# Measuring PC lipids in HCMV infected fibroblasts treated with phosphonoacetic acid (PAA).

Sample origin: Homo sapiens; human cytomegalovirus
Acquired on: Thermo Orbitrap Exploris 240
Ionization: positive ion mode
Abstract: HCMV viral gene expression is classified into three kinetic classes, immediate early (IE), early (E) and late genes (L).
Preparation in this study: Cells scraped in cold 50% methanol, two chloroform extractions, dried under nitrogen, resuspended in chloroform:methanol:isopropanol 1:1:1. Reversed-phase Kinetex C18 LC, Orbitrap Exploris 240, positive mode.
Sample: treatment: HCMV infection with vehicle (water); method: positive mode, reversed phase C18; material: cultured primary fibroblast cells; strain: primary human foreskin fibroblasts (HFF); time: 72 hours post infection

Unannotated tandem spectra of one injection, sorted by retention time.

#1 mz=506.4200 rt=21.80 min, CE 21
# m/z	RelativeIntensity %
102.128	100
116.107	96
119.956	77
239.958	76
372.741	84
398.004	75
454.453	78

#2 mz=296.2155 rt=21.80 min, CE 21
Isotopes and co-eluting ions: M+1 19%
# m/z	RelativeIntensity %
90.977	3
125.107	22
207.186	47
296.215	100

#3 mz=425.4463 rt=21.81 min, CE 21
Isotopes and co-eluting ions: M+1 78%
# m/z	RelativeIntensity %
65.971	30
66.063	30
69.095	29
70.057	32
93.069	28
137.019	30
345.215	32
365.790	100

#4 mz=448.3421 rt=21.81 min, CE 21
# m/z	RelativeIntensity %
65.062	98
69.956	89
73.040	83
127.085	89
151.088	92
209.986	91
237.279	92
268.768	91
442.056	100

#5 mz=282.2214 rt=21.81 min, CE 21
# m/z	RelativeIntensity %
59.054	5
79.036	4
88.909	4
90.977	5
196.049	5
243.015	4
247.903	5
282.222	100

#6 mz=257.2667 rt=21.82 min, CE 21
# m/z	RelativeIntensity %
66.090	1
181.807	1
196.005	3
240.197	1
257.267	100

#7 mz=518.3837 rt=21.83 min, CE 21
# m/z	RelativeIntensity %
128.107	100
180.144	34
293.930	40
335.987	34

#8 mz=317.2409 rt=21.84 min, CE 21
# m/z	RelativeIntensity %
66.950	10
84.924	11
102.128	100
301.697	11
304.192	10

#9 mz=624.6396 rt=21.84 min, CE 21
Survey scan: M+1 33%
# m/z	RelativeIntensity %
78.026	7
88.112	100
221.084	7
239.096	10
239.136	6
452.884	7
537.533	9
552.138	6
565.564	12
595.723	8
624.637	49

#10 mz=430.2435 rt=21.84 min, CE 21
# m/z	RelativeIntensity %
60.081	13
64.977	9
91.017	5
98.984	11
158.964	100
193.230	6
205.816	5
342.019	5
360.028	7
430.243	49

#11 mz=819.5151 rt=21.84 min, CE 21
# m/z	RelativeIntensity %
156.175	94
307.186	93
402.953	89
596.453	93
667.586	100
791.711	85

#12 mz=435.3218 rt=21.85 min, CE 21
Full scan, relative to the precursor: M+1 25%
# m/z	RelativeIntensity %
105.011	42
304.679	29
354.137	32
357.822	29
435.324	100
